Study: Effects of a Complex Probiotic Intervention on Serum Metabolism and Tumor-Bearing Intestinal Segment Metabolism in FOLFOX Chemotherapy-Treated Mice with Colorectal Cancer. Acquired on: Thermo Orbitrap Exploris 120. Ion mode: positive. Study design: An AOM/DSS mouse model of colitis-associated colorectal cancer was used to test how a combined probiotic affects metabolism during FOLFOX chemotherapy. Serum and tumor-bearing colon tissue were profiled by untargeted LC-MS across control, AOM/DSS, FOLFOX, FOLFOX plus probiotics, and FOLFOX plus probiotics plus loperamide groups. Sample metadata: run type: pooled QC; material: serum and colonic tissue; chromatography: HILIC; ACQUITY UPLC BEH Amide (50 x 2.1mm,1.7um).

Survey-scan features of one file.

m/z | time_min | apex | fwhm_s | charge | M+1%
436.354 | 1.71 | 4.9e5 | 3 | - | -
220.108 | 1.71 | 4.9e5 | 4 | - | -
264.107 | 1.71 | 4.7e5 | 12 | - | -
80.842 | 1.71 | 4.6e5 | 5 | - | -
204.087 | 1.71 | 4.1e5 | 2 | - | -
84.405 | 1.71 | 4.1e5 | 3 | - | -
84.181 | 1.71 | 4.0e5 | 3 | - | -
434.339 | 1.71 | 4.0e5 | 3 | - | -
302.088 | 1.71 | 3.9e5 | 3 | - | -
130.050 | 1.71 | 3.8e5 | 13 | - | -
122.081 | 1.71 | 3.6e5 | 3 | - | -
100.050 | 1.71 | 3.4e5 | 3 | - | -
82.847 | 1.71 | 3.4e5 | 3 | - | -
87.519 | 1.71 | 2.6e5 | 4 | - | -
760.584 | 1.72 | 2.2e6 | 9 | 1 | 34
81.066 | 1.72 | 2.1e6 | 4 | - | -
298.114 | 1.72 | 2.0e6 | 4 | - | -
76.618 | 1.72 | 1.4e6 | 3 | - | -
751.573 | 1.72 | 1.2e6 | 4 | 1 | 62
767.542 | 1.72 | 1.1e6 | 3 | - | -
810.603 | 1.72 | 1.1e6 | 7 | 1 | 39
726.057 | 1.72 | 9.6e5 | 4 | - | -
81.513 | 1.72 | 8.0e5 | 5 | - | -
851.638 | 1.72 | 7.7e5 | 4 | - | -
70.065 | 1.72 | 7.5e5 | 14 | - | -
783.514 | 1.72 | 7.1e5 | 3 | - | -
739.574 | 1.72 | 5.9e5 | 3 | - | -
708.597 | 1.72 | 5.7e5 | 12 | - | -
281.149 | 1.72 | 5.6e5 | 5 | - | -
740.575 | 1.72 | 5.5e5 | 3 | - | -
100.039 | 1.72 | 4.6e5 | 39 | - | -
162.066 | 1.72 | 3.2e5 | 9 | - | -
600.405 | 1.72 | 3.0e5 | 3 | - | -
786.601 | 1.73 | 3.2e6 | 9 | 1 | 43
715.576 | 1.73 | 2.7e6 | 5 | 1 | 42
739.513 | 1.73 | 1.9e6 | 5 | 1 | 47
126.066 | 1.73 | 1.5e6 | 4 | - | -
80.618 | 1.73 | 1.3e6 | 7 | - | -
777.494 | 1.73 | 1.1e6 | 5 | 1 | 43
82.393 | 1.73 | 9.7e5 | 5 | - | -
79.733 | 1.73 | 9.2e5 | 3 | - | -
1080.368 | 1.73 | 6.9e5 | 3 | - | -
536.407 | 1.73 | 6.3e5 | 4 | - | -
736.567 | 1.73 | 5.5e5 | 3 | 2 | 104
761.522 | 1.73 | 5.2e5 | 5 | - | -
99.092 | 1.73 | 5.0e5 | 7 | - | -
713.557 | 1.73 | 4.9e5 | 6 | - | -
540.448 | 1.73 | 4.0e5 | 6 | - | -
570.457 | 1.73 | 3.6e5 | 9 | - | -
100.076 | 1.73 | 3.5e5 | 4 | - | -
1076.335 | 1.73 | 3.1e5 | 3 | - | -
151.061 | 1.73 | 2.4e5 | 24 | - | -
722.546 | 1.74 | 3.1e6 | 5 | 2 | 65
1076.842 | 1.74 | 9.8e5 | 4 | 2 | 136
714.563 | 1.74 | 9.6e5 | 5 | - | -
699.541 | 1.74 | 9.6e5 | 6 | - | -
781.550 | 1.74 | 7.2e5 | 5 | - | -
610.185 | 1.74 | 6.4e5 | 8 | - | -
242.113 | 1.74 | 5.1e5 | 3 | - | -
274.274 | 1.74 | 4.9e5 | 12 | - | -
82.504 | 1.74 | 4.1e5 | 5 | - | -
785.593 | 1.74 | 3.8e5 | 8 | - | -
79.844 | 1.74 | 3.8e5 | 5 | - | -
734.569 | 1.74 | 3.4e5 | 6 | - | -
723.544 | 1.76 | 3.1e6 | 7 | 1 | 49
1084.825 | 1.76 | 1.1e6 | 3 | 2 | 76
78.510 | 1.76 | 1.1e6 | 5 | - | -
1073.834 | 1.76 | 1.1e6 | 4 | 2 | 94
174.102 | 1.76 | 9.9e5 | 5 | - | -
155.174 | 1.76 | 9.2e5 | 4 | - | -
596.345 | 1.76 | 8.9e5 | 4 | - | -
175.896 | 1.76 | 8.7e5 | 7 | - | -
80.729 | 1.76 | 5.5e5 | 5 | - | -
735.617 | 1.76 | 5.3e5 | 5 | - | -
75.061 | 1.76 | 5.1e5 | 3 | - | -
356.279 | 1.76 | 5.0e5 | 7 | - | -
301.139 | 1.76 | 3.5e5 | 3 | - | -
302.215 | 1.77 | 3.2e6 | 5 | 1 | 20
1065.851 | 1.77 | 2.2e6 | 4 | 2 | 75
508.376 | 1.77 | 2.1e6 | 6 | 1 | 24
182.048 | 1.77 | 1.6e6 | 3 | - | -
371.264 | 1.77 | 9.0e5 | 6 | - | -
176.018 | 1.77 | 7.9e5 | 5 | - | -
801.540 | 1.77 | 7.5e5 | 3 | - | -
721.542 | 1.77 | 6.9e5 | 5 | - | -
904.616 | 1.77 | 5.8e5 | 3 | - | -
551.334 | 1.77 | 4.8e5 | 5 | - | -
85.076 | 1.77 | 4.5e5 | 13 | - | -
391.777 | 1.77 | 4.0e5 | 3 | - | -
176.146 | 1.77 | 3.8e5 | 6 | - | -
76.618 | 1.78 | 3.3e6 | 5 | - | -
572.372 | 1.78 | 2.6e6 | 6 | 1 | 43
1136.673 | 1.78 | 1.5e6 | 5 | 1 | 56
711.542 | 1.78 | 1.5e6 | 6 | 1 | 42
76.730 | 1.78 | 1.4e6 | 6 | - | -
687.543 | 1.78 | 9.7e5 | 6 | - | -
507.363 | 1.78 | 8.6e5 | 5 | - | -
976.744 | 1.78 | 6.7e5 | 3 | - | -
410.290 | 1.78 | 5.1e5 | 6 | - | -
149.023 | 1.78 | 4.7e5 | 36 | - | -
